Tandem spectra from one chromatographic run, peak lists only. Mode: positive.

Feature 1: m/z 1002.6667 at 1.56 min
m/z	intensità %
1002.6635	100
991.6783	60
496.3395	17
992.6841	17
518.3216	9
497.3442	3

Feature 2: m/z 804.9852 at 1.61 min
m/z	intensità %
518.3238	100
774.9761	74
773.9794	63
774.4774	54
804.9843	48
104.1063	30
459.2539	23
519.3277	21
496.3347	15
775.4921	13

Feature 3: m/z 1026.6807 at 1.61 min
m/z	intensità %
1026.6709	100
1013.6602	89
518.3209	63
1014.6574	20
544.3427	19
459.2487	9
519.3267	7
496.3413	6
545.3328	4
485.2646	4

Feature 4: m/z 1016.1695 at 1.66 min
m/z	intensità %
1016.1711	100
518.3230	10
1013.6556	9
992.6778	9
496.3419	9
991.6786	9
519.3276	8
520.3363	5
544.3394	4
1014.6539	3

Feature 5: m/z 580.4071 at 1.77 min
m/z	intensità %
522.3574	100
580.4109	13
184.0735	11
504.3449	8

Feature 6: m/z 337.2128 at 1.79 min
m/z	intensità %
59.0628	100
337.2136	50
151.0955	20
320.2856	16
152.0990	12
279.0932	6
89.0613	5

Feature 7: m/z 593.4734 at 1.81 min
m/z	intensità %
593.4784	100
558.4636	76
575.4641	49
557.4568	37
279.2341	24
280.2348	21
533.3503	17
277.2206	11
540.4561	8
576.4779	8

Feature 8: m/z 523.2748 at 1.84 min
m/z	intensità %
184.0724	100
505.3477	62
185.0753	28
104.1067	22
340.2939	6
105.1095	5
124.9990	5

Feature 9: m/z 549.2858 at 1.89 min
m/z	intensità %
549.2884	100
532.2798	35
184.0722	32
531.3689	21
59.0629	19
185.0764	9
104.1048	8
119.0866	6
437.1952	4
435.1649	4

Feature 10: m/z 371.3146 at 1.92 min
m/z	intensità %
59.0625	100
353.2996	38
336.2234	14
129.0498	14
307.2279	14
282.2707	13
354.3525	12
315.1284	11
354.3286	9
353.2627	9

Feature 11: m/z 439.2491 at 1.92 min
m/z	intensità %
319.1931	100
439.2447	43
379.2142	18
320.1990	4

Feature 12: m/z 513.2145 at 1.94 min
m/z	intensità %
457.1515	100
513.2147	37
496.4053	6
478.3985	5

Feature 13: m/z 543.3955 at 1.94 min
m/z	intensità %
543.4024	100
487.1639	28
525.4532	3
483.1806	2
483.2106	2
484.2373	1
525.4182	1

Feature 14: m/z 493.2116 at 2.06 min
m/z	intensità %
433.1552	100
377.0909	36
335.1780	27
321.0303	21
279.1132	17
223.0505	13
271.2057	12
493.2164	6
215.1454	6

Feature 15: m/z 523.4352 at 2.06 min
m/z	intensità %
523.4357	100
184.0734	69
505.4236	41
469.4052	18
339.2772	16
450.1393	13
185.0758	13
505.3514	13
467.1801	11
463.3123	10

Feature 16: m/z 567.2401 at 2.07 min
m/z	intensità %
567.2407	100
59.0626	10
509.3804	9
549.4540	7
532.4411	4
507.3292	3
507.2687	3
526.2474	2
466.1724	2
507.1903	2

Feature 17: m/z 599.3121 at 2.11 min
m/z	intensità %
599.3121	100
531.2755	65
119.0854	13
69.0459	9
397.2020	7
219.1740	6
263.1255	4
133.0649	4
470.2256	4
411.1798	4

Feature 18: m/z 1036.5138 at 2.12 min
m/z	intensità %
531.2755	100
548.3016	46
1036.5114	38
397.2018	6

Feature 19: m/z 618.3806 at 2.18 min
m/z	intensità %
618.3779	100
88.1126	24
531.2748	2
558.4446	1

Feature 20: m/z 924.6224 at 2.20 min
m/z	intensità %
394.3520	100
377.3251	56
924.6245	32
195.1213	28
546.3502	26
531.2700	8
547.3593	7
864.5980	7
864.5387	4

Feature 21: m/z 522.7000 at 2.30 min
m/z	intensità %
184.0718	100
505.3866	25
504.3667	23
504.4074	22
504.3319	20
505.4256	15
469.4083	13
59.0640	12
487.4226	11
226.1725	9

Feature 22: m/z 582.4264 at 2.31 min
m/z	intensità %
524.3718	100
582.4272	13
184.0725	11
506.3609	8

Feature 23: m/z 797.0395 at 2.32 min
m/z	intensità %
546.3524	100
524.3712	81
797.0425	22
487.2801	19
547.3651	11
525.3674	8
506.3629	6
184.0705	5

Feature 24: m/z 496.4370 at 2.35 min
m/z	intensità %
283.1757	100
479.3961	28
133.0850	18
184.0727	11
89.0600	11
177.1118	10

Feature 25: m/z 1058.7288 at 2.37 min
m/z	intensità %
1058.7230	100
1047.7350	50
1048.7424	14
524.3710	13
546.3523	11
525.3751	2

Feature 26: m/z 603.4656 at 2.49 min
m/z	intensità %
603.4654	100
321.2101	97

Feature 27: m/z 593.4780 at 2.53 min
m/z	intensità %
593.4711	100
558.4576	39
576.4730	29
575.4688	27
403.3585	8
557.4623	6
476.3749	6
280.2303	5
462.3710	4
522.4485	4

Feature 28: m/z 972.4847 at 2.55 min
m/z	intensità %
637.3061	100
654.3329	31
638.3097	20
972.4872	20
581.2435	16
655.3377	6

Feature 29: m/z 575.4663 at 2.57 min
m/z	intensità %
575.4685	100
557.4582	39
280.1628	18
279.1567	18
461.3663	15
149.0224	14
515.3382	8
205.0811	8
521.4260	8
389.3404	7

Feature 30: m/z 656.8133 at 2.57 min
m/z	intensità %
640.3146	100
639.3123	91
637.3043	83
583.2480	43
581.2385	30
584.2479	29
656.8143	23
527.1843	11
654.3306	11
638.3086	11

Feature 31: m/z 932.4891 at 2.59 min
m/z	intensità %
637.3065	100
654.3339	47
581.2440	11
932.4886	9

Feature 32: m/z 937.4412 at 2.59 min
m/z	intensità %
659.2868	100
937.4426	86
301.1404	35
637.3084	6
638.3047	4

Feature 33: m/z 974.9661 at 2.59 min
m/z	intensità %
637.3049	100
659.2855	84
974.9559	58
638.3090	24
654.3311	22
581.2413	17
660.2927	14
655.3331	5

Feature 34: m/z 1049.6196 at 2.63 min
m/z	intensità %
413.3245	100
659.2898	14
413.2678	13

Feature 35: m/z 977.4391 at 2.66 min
m/z	intensità %
659.2881	100
977.4371	72
660.2910	17

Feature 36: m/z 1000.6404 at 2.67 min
m/z	intensità %
364.3429	100
1000.6459	54
347.3155	52
151.0959	34
637.3195	8
710.4026	7
581.2459	4

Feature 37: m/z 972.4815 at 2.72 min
m/z	intensità %
637.3074	100
972.4734	28
654.3256	26
638.3241	19
581.2484	15
335.1257	11
659.2840	7
336.1321	7
660.2820	6
582.2294	4

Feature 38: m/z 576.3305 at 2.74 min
m/z	intensità %
531.2742	100
576.3309	70
119.0849	23
397.2007	10
263.1277	9
558.4614	6
411.1813	5
133.0634	5

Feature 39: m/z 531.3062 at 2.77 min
m/z	intensità %
119.0849	100
397.2015	25
263.1273	21
133.0639	21
411.1794	17
307.1182	10
235.1481	6
243.1012	5

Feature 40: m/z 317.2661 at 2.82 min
m/z	intensità %
281.2509	100
299.2525	42
317.2665	41
256.9590	32
300.2639	30
282.2540	22
95.0865	19
69.0716	16
98.9754	16
281.2191	15

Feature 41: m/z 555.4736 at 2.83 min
m/z	intensità %
555.4695	100
59.0618	14
539.2532	10
520.4479	5
538.3294	5
538.4637	3
495.1031	3
497.3315	2
89.0598	2
327.2025	2

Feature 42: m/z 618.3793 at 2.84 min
m/z	intensità %
618.3701	100
88.1129	23
339.2519	5
337.2352	5
338.2330	4
531.2753	4
382.1793	3
340.2559	3
338.2507	3
400.1880	3

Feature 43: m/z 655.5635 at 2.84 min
m/z	intensità %
638.3069	100
655.5609	94
582.2494	25
59.0624	9
526.1857	6
581.2436	4

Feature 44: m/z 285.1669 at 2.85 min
m/z	intensità %
285.1647	100
155.0288	35
142.0842	25
229.0995	21
165.0085	15
181.0084	15
173.0428	9
181.0213	8
225.0468	8
211.0944	8

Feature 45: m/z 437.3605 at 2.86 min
m/z	intensità %
437.3596	100
377.1295	59
261.0424	21
217.0531	13
419.3363	5
401.3507	5
256.9615	5
420.3652	5
377.3180	4
235.0642	4

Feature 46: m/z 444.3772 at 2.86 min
m/z	intensità %
444.3769	100
391.3553	32
59.0616	31
281.2458	12
427.2945	10
395.3224	8
427.3324	7
427.3650	7
399.2408	6
381.3683	5

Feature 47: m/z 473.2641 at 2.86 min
m/z	intensità %
473.2646	100
59.0620	16
88.1119	5
301.1405	2
441.3468	2
438.3807	2
430.3093	2
420.4035	2
195.0886	2
313.2946	1

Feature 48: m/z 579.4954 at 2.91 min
m/z	intensità %
301.1410	100
561.4833	5

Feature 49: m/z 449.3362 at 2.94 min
m/z	intensità %
59.0620	100
413.3465	18
366.1858	15
432.3630	9
88.1147	7
431.3584	7
145.1008	5
431.3452	5
389.3110	4
389.3360	4

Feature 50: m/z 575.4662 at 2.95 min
m/z	intensità %
575.4648	100
433.1552	54
280.1617	25
557.4563	21
149.0227	19
279.1559	18
539.4525	10
205.0857	9
206.0885	9
150.0268	7

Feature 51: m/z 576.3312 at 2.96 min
m/z	intensità %
531.2778	100
576.3312	61
119.0850	25
558.4608	13
434.1555	12
263.1294	10
397.1995	9
411.1832	7
133.0640	6
307.1193	5

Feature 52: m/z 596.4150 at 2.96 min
m/z	intensità %
561.4885	100
596.4212	61
403.3549	39
579.4991	30
543.4727	19
543.4914	9
525.4788	7
525.4597	7
405.3745	7
543.3914	6

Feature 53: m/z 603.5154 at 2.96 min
m/z	intensità %
603.5135	100
323.2771	25
435.1682	7
543.3657	7
440.3340	3
59.0622	3
305.2628	3
545.2723	2
229.0028	2
585.4832	1

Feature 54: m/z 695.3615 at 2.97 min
m/z	intensità %
695.3613	100
580.5364	29
635.4623	23
59.0641	3
355.2214	2
413.2532	2

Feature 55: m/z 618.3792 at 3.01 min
m/z	intensità %
618.3751	100
88.1120	39
601.5081	4
531.2771	4
559.1675	4
338.2434	4
435.1674	3
531.2984	3
340.2534	2
119.0875	2

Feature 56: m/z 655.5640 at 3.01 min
m/z	intensità %
655.5601	100
638.3113	54
582.2427	22
59.0616	8
526.1835	6
620.2869	3

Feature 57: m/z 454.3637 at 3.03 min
m/z	intensità %
413.2695	100
454.3698	69
437.3810	21
419.3483	20
419.3668	16
69.0470	14
437.3593	11
419.3107	10
437.4366	7
411.9889	6

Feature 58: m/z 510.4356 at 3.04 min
m/z	intensità %
510.4310	100
493.4171	60
177.1090	9
184.0715	8
299.2927	6
59.0625	5
133.0854	5
283.1798	5
125.1022	5
492.3529	5

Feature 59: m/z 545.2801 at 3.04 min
m/z	intensità %
435.1694	100
545.2838	43
229.0004	29
183.0405	10
379.1061	8

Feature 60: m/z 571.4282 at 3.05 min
m/z	intensità %
571.4308	100
378.3433	10
518.4730	7
554.4756	6
500.4476	5
536.4829	5
554.4349	4
518.3381	3
511.2544	3
281.2481	2

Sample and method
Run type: pooled QC
Method: QTOF positive mode
Dataset: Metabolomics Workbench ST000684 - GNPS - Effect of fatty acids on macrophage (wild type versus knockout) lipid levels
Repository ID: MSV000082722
